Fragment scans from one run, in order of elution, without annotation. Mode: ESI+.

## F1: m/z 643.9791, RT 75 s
> 50 %: 630.7415,540.3375,519.8844,475.4782,472.9522,456.9758,428.8409,345.0686,325.1975,306.9938.

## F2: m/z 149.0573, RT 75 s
> 50 %: 149.0545. 4–15 %: 130.0062,112.9479. ≤ 4 %: 146.0214,132.0000,131.0058,105.0370,101.0033,90.0495.

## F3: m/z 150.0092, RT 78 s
> 50 %: 105.0284. 15–50 %: 132.0014,128.0157,106.0323.

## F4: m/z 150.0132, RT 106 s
> 50 %: 150.0129,132.9936,132.0042,131.9823,122.0155. 15–50 %: 123.0077,122.0629,105.0279.

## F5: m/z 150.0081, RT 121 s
> 50 %: 150.0116. 15–50 %: 133.0041,131.9547,105.0268,98.9977.

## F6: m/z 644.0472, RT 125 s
> 50 %: 604.8109,602.0199,584.8254,560.9379,526.8358,523.3661,475.8131,393.9652,250.9153,145.0504.

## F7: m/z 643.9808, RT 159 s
> 50 %: 622.0333,587.9628,562.4621,538.4604,510.4232,506.8357,494.9632,326.4042,267.0536. 15–50 %: 406.4270.

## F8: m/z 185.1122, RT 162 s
> 50 %: 185.1124. 4–15 %: 179.9570,174.9670,163.1076,162.9985,153.0538,142.9618,132.9646,114.9553,109.0353.

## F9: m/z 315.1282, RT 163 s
> 50 %: 149.0556. 15–50 %: 150.0611,105.0297.

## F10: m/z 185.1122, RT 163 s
> 50 %: 185.1120. 15–50 %: 181.1241,164.0467,163.1135. 4–15 %: 162.0678,159.9661,145.1031,143.9741,139.9921,100.9362.

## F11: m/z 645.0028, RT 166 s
> 50 %: 645.0114,584.4877,576.7751,461.8427,337.1146,329.0125,143.0690. 15–50 %: 550.8280,546.8703,512.9370.

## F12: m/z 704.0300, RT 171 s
> 50 %: 644.0082. 15–50 %: 645.0070. 4–15 %: 702.5217,624.9130,566.3541,494.3152,484.7949,470.4509,393.2386,365.1350.

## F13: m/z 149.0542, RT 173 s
> 50 %: 149.0567. 15–50 %: 105.0300. 4–15 %: 131.9287. ≤ 4 %: 86.0192.

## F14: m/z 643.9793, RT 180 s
> 50 %: 641.1293,541.9404,539.3796,526.8910,512.7474,445.0103,368.9192,366.1322,322.9563,308.1765.

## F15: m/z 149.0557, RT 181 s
> 50 %: 149.0557. 4–15 %: 124.9978,120.9855,105.0274,99.0007.

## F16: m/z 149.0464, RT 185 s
> 50 %: 130.0032,105.0271.

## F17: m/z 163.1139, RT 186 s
> 50 %: 149.0605,105.0275,95.0042. 15–50 %: 163.1175,160.0684,159.9886,140.0561,138.0488,121.0652,95.0550.

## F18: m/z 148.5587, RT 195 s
> 50 %: 134.5404,105.0286.

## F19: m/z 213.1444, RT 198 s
> 50 %: 213.1478. 15–50 %: 149.0619. 4–15 %: 190.9529,188.9819,170.9404,155.0099,152.9265,150.0582,149.9398,83.0185.

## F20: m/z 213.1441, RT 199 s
> 50 %: 213.1458. 4–15 %: 198.0135,170.9438,153.0162,149.0577,143.9788,106.0327,105.0268,83.0149. ≤ 4 %: 181.0147.

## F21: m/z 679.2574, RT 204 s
> 50 %: 365.1338. 15–50 %: 337.1078. 4–15 %: 611.5472,550.3721,498.8260,478.9953,471.9117,366.4460,366.1386,147.0794.

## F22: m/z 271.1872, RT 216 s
> 50 %: 271.1874. 4–15 %: 246.9821,243.0490,219.0086,210.9639,210.1170,204.9560,196.0143,152.9265,127.1082.

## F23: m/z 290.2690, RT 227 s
> 50 %: 290.2717. 15–50 %: 242.2543. 4–15 %: 261.0585,231.0941,186.9117,181.0058,179.0015,136.8458,122.0777,118.0833.

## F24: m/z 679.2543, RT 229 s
> 50 %: 365.1377. 15–50 %: 337.1028. 4–15 %: 629.0298,599.0555,581.9745,530.8221,485.0114,459.1075,436.9288,366.1459.

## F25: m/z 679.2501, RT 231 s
> 50 %: 365.1380. 15–50 %: 337.1117. 4–15 %: 638.0699,537.7994,531.0560,474.8051,460.4561,456.0173,430.8575,366.1391.

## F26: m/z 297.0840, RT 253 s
> 50 %: 284.0273,283.0270,282.0394,281.0492,266.9884,229.0033,227.0262,208.9607,169.1361,89.0385.

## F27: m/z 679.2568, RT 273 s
> 50 %: 365.1382. 15–50 %: 366.1405,365.1066,337.1068. 4–15 %: 675.9103,643.4125,512.7924,502.0639,338.1164,337.1537.

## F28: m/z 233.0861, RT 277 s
> 50 %: 209.0627,141.9987. 15–50 %: 201.0177,146.9344,105.0265.

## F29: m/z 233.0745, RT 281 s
> 50 %: 233.0753. 4–15 %: 223.0414,215.0896,215.0166,193.9111,174.9380,162.9634,82.0187.

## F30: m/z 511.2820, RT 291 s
> 50 %: 142.9347. 4–15 %: 509.4173,451.8929,337.1063,313.6809,211.1024,186.0834,160.9444,144.9316,121.0934.

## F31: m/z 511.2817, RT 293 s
> 50 %: 142.9339. 4–15 %: 511.2842,385.1306,365.1343,338.8815,337.1055,234.0141,233.0774,160.9468,83.0156.

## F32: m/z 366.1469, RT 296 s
> 50 %: 363.7655,363.0695,347.1500,343.0009,325.0204,276.1489,257.9187,247.2388,243.1018,147.1092.

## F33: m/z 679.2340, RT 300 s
> 50 %: 365.1364,337.1072. 15–50 %: 366.1391. 4–15 %: 677.4955,611.3890,583.5134,467.0266,365.2019,337.0664,283.2469.

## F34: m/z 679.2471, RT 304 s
> 50 %: 365.1347. 15–50 %: 337.1074. 4–15 %: 654.7214,637.1670,436.0697,367.1385,366.1407,338.1070,288.9819,175.0923.

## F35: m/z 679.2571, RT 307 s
> 50 %: 365.1378. 15–50 %: 366.1402,338.1068,337.1070. 4–15 %: 591.0190,365.2705,212.1300,198.1315,157.0215,95.0789.

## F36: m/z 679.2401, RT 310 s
> 50 %: 365.1371. 15–50 %: 337.1033. 4–15 %: 677.4343,676.9622,618.9885,585.9050,409.1104,366.1517,189.8581,156.9815.

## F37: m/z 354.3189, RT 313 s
> 50 %: 331.3034. 15–50 %: 354.3164,332.3058,314.2973,313.2907,99.1107. 4–15 %: 287.0362,147.0786,131.0868,101.0354.

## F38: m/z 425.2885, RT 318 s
> 50 %: 425.2885. 4–15 %: 423.2253,423.1639,388.8092,333.8424,326.2497,293.1073,264.9273,197.0693,100.0398.

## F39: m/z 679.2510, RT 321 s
> 50 %: 365.1386. 15–50 %: 338.1080,337.1047. 4–15 %: 534.8364,469.7974,366.1425,338.1537,264.2517,236.1503,117.0898.

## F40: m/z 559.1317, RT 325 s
> 50 %: 559.1298. 4–15 %: 373.1013,371.0954,357.0671. ≤ 4 %: 358.0693,299.0746,298.0913,227.0437,225.0617,223.0614.

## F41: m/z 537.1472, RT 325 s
> 50 %: 372.0978,371.1030,357.0720,356.0733,355.0703,223.0609. 15–50 %: 373.0912,299.0581,266.9959,224.0654.

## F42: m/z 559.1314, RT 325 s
> 50 %: 559.1328. 4–15 %: 374.1068,373.1000,371.0929,223.0622. ≤ 4 %: 556.5228,357.0689,337.1038,299.0702,224.0617.

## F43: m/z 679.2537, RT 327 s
> 50 %: 365.1356,337.1060. 15–50 %: 366.1394,338.1047. 4–15 %: 636.0073,524.8269,515.2482,421.7416,367.8444,367.1461.

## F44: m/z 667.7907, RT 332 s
> 50 %: 667.7841. 15–50 %: 643.5912,267.1762,137.1037. 4–15 %: 665.4605,273.1824,177.1162,148.0597,113.0557,99.0744.

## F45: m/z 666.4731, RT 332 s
> 50 %: 666.4734,175.1292,108.0804. 15–50 %: 655.2208,398.7749,305.0746,271.1713,267.1642,244.8487,166.1260.

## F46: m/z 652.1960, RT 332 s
> 50 %: 337.1031. 15–50 %: 117.0867. 4–15 %: 559.3580,338.1053,233.1666,215.1419,175.1255,173.1146,166.1259,157.1023.

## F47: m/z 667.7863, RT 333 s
> 50 %: 667.7894. 4–15 %: 665.8057,659.3853,643.5818,402.9359,371.2417,194.1091,175.1314,166.1405,87.0367.

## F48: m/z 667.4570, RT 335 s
> 50 %: 667.4529. 15–50 %: 175.1317. 4–15 %: 643.5929,637.9644,325.2118,253.2671,247.8291,117.0854,108.0804,99.0753.

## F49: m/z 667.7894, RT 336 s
> 50 %: 667.7860. 15–50 %: 233.1748,117.0903. 4–15 %: 621.4214,365.1432,351.7949,310.2288,214.1389,175.1305,115.0706.

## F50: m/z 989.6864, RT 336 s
> 50 %: 989.6834. 4–15 %: 987.7495,987.2221,795.5463,738.5358,737.4922,537.9598,377.2522,337.1071,265.1776.

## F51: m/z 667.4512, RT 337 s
> 50 %: 667.4525. 4–15 %: 665.5288,495.3320,337.1126,233.1715,204.0921,195.1221,117.0826,115.0709,108.0800.

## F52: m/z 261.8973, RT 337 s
> 50 %: 244.1086,240.8432,239.8996,238.8807,237.8918,220.8843,177.9508.

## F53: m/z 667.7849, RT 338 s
> 50 %: 667.7873. 4–15 %: 665.9680,467.8156,445.2628,276.1548,270.1371,157.1170,137.1033,117.0852,99.0763.

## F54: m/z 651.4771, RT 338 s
> 50 %: 337.1061. 15–50 %: 338.1083,108.0807. 4–15 %: 291.2175,273.1909,215.1469,195.1503,175.1310,166.1240,117.0859.

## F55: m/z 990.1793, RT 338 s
> 50 %: 990.1838. 4–15 %: 987.2476,795.5461,621.4221,563.3839,447.3136,264.1695. ≤ 4 %: 968.7804,618.4777,411.2438.

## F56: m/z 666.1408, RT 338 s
> 50 %: 233.1748,215.1452. 15–50 %: 663.4537,643.5972,552.3370,337.0977,214.1170,175.1273,166.1256,99.0724.

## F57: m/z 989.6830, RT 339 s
> 50 %: 989.6812. 15–50 %: 987.7061,987.2156. 4–15 %: 979.2182,969.8185,901.4445,854.5803,795.5776,606.9052,215.1603.

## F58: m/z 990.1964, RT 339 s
> 50 %: 990.1850. 4–15 %: 988.6671,987.7949,987.7098,941.7626,853.5821,564.3711,331.7348,233.1681,88.0383.

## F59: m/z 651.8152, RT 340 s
> 50 %: 337.1048. 15–50 %: 338.1067,137.1035. 4–15 %: 389.2527,215.1441,186.1237,175.1272,166.1262,108.0813,99.0759.

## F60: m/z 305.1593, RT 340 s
> 50 %: 305.1562. 4–15 %: 303.1473,298.9381,298.9109,255.8994,209.8729,200.8627,187.0370,185.8878,182.0814.

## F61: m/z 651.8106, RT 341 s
> 50 %: 337.1060. 15–50 %: 108.0814. 4–15 %: 338.1060,233.1730,215.1459,186.1243,175.1269,166.1239,117.0870,115.0713.

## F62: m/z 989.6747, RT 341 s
> 50 %: 989.6826. 4–15 %: 987.7023,987.2012,961.4056,738.5015,621.4346,563.3665,478.2119,337.1077,235.1737.

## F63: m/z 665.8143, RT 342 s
> 50 %: 662.5018,643.5905,305.8714,233.1714,175.1297,166.1249. 15–50 %: 630.7423,117.0880,115.0758,108.0783.

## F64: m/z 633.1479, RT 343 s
> 50 %: 633.1489. 4–15 %: 622.3487,577.4565,447.1158,374.0948,371.1100,355.0669,283.2585,224.0679,177.1157.

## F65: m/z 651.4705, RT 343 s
> 50 %: 337.1056. 15–50 %: 338.1100,175.1285,117.0851,108.0817. 4–15 %: 233.1745,215.1470,166.1248,137.1053,99.0769.

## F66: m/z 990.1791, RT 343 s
> 50 %: 990.1854. 4–15 %: 988.1964,987.2120. ≤ 4 %: 988.4831,987.4696,956.9458,449.2997,337.1079,331.2250,162.0128.

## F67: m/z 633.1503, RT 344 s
> 50 %: 633.1506. 4–15 %: 374.1000,373.1035,372.1033,223.0587. ≤ 4 %: 371.0971,361.0235,357.0669,356.0720,337.1123.

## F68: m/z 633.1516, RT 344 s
> 50 %: 633.1495. 4–15 %: 374.0906,373.1024,371.1028,357.0746,356.0718,355.0678,224.0665,137.0991. ≤ 4 %: 375.0996.

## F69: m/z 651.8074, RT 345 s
> 50 %: 337.1046. 15–50 %: 338.1077,175.1319,166.1251,137.1021,108.0807. 4–15 %: 233.1706,215.1463,195.1491,117.0867.

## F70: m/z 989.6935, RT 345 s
> 50 %: 989.6835. 4–15 %: 987.6968,987.2098,795.5342,337.1044,175.1319. ≤ 4 %: 817.3538,569.3974,244.1528,117.0947.

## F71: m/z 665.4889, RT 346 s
> 50 %: 337.1014,233.1738,175.1313,117.0884. 15–50 %: 663.5469,663.4588,273.1839,204.1513,166.1227,108.0889.

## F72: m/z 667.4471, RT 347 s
> 50 %: 667.4528. 15–50 %: 233.1730. 4–15 %: 665.8035,643.5806,505.3358,409.2707,175.1311,167.1329,117.0871. ≤ 4 %: 81.0264.

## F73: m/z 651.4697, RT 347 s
> 50 %: 337.1058. 15–50 %: 338.1090. 4–15 %: 273.2002,233.1733,215.1446,175.1323,166.1261,137.1046,117.0854,108.0816.

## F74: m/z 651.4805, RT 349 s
> 50 %: 337.1042. 15–50 %: 338.1089,117.0869. 4–15 %: 563.3742,196.1368,195.1453,175.1314,166.1230,108.0822,99.0744.

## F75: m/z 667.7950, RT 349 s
> 50 %: 667.7903. 4–15 %: 337.1032,291.2166,233.1718,175.1323,118.0890,117.0864,108.0824,101.0917,99.0757.

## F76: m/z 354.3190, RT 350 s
> 50 %: 354.3224,331.3011. 15–50 %: 313.2916. 4–15 %: 350.3131,333.3211,315.3058,314.2839,147.0809,95.0126,76.9977.

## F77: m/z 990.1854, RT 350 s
> 50 %: 990.1885. 4–15 %: 987.6913,987.5776,987.1968,621.4059,323.1519. ≤ 4 %: 988.2195,988.1016,697.7339,206.1398.

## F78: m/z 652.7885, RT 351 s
> 50 %: 337.1032. 15–50 %: 338.1075. 4–15 %: 233.1711,215.1451,175.1298,166.1247,157.1214,117.0856,108.0807,99.0766.

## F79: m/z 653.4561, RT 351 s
> 50 %: 337.1054. 15–50 %: 338.1082. 4–15 %: 621.4227,447.2937,175.1309,166.1255,157.1189,137.1018,117.0861,108.0813.

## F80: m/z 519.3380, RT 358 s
> 50 %: 459.3031,403.2404,347.1798. 15–50 %: 460.2990,404.2461,348.1767,291.1163. 4–15 %: 481.2843,405.2444,329.1467.

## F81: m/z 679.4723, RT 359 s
> 50 %: 365.1390,337.1023. 15–50 %: 366.1436,338.1089,117.0891. 4–15 %: 496.3245,477.3627,351.2241,337.1343,215.1384.

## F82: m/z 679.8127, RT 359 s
> 50 %: 365.1361,337.1042. 15–50 %: 366.1409,247.8236. 4–15 %: 677.1242,409.2680,389.2502,365.1934,323.8984,175.1277.

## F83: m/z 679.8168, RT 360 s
> 50 %: 365.1333. 15–50 %: 677.4518,366.1285,337.1042. 4–15 %: 438.7829,438.2911,379.2375,367.1401,267.1760,137.0999.

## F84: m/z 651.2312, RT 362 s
> 50 %: 337.1059. 15–50 %: 338.1075. 4–15 %: 215.1519,204.1608,166.1273,137.1027,108.0825.

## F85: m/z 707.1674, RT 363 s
> 50 %: 707.1656. 15–50 %: 373.0999,365.1395. 4–15 %: 447.1205,446.1248,372.0996,371.1086,356.0721,355.0674,299.0644.

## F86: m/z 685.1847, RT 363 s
> 50 %: 429.0860,371.1008,355.0705. 15–50 %: 445.1235,372.1086,359.0274,356.0682,299.0623,225.0383,223.0610.

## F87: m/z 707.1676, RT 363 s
> 50 %: 707.1665. 4–15 %: 447.1212,446.1192,373.0951,372.0989,371.1058,365.1391,361.0225,355.0710. ≤ 4 %: 366.1447.

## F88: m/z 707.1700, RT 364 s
> 50 %: 707.1702. 15–50 %: 365.1310. 4–15 %: 445.1139,373.0972,372.1169,371.0908,366.1378,359.0240,233.1748,222.1387.

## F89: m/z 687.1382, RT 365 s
> 50 %: 687.1381. 15–50 %: 371.1011,355.0661,233.1730,175.1278,117.0851,115.0719. 4–15 %: 429.0892,356.0681,223.0603.

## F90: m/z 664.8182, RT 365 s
> 50 %: 233.1744,175.1294,117.0869,108.0798. 15–50 %: 662.4404,166.1240,137.1036,115.0713,101.0901,87.0389.

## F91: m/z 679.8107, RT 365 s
> 50 %: 365.1366,337.1020. 15–50 %: 677.1238,676.7816,525.3514,366.1368,305.8737,267.1761,215.1473. 4–15 %: 438.7943.

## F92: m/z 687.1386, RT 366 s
> 50 %: 687.1364. 4–15 %: 685.4329,467.3117,267.1758,234.1792,233.1677,186.1233,175.1312,117.0861,115.0695.

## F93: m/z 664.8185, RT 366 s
> 50 %: 175.1304,117.0855,108.0809. 15–50 %: 662.1085,291.2134,250.2555,166.1281,137.1019,115.0722,87.0378.

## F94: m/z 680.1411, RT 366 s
> 50 %: 365.1350. 15–50 %: 337.1031. 4–15 %: 467.3117,447.2996,438.2922,409.2664,408.2516,366.1388,350.2122,117.0849.

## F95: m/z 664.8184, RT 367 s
> 50 %: 175.1315,117.0857. 15–50 %: 607.3857,425.3077,291.2153,233.1741,157.1188,137.1028,115.0709,108.0807.

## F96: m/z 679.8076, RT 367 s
> 50 %: 365.1361,337.1035. 15–50 %: 496.8343,496.3251,467.3048,366.1367,247.8296,186.1221,175.1322,117.0839.

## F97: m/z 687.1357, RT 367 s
> 50 %: 687.1415. 15–50 %: 175.1298,117.0858. 4–15 %: 554.3566,523.3784,402.9378,325.2209,291.2141,233.1715,99.0768.

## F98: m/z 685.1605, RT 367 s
> 50 %: 233.1777,175.1270,137.1049,108.0822. 15–50 %: 389.2507,344.8956,291.2156,234.1698,174.0686,99.0823.

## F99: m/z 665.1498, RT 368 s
> 50 %: 233.1727,175.1296,117.0871,108.0805. 15–50 %: 663.4708,349.2577,166.1238,137.1020,115.0687,99.0753.

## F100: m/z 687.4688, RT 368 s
> 50 %: 687.4721. 15–50 %: 233.1676,175.1285,166.1215,117.0842,99.0768. 4–15 %: 383.2591,337.1036,291.2108,108.0780.

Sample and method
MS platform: maXis
Run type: blank
Project: DrugMetabolism
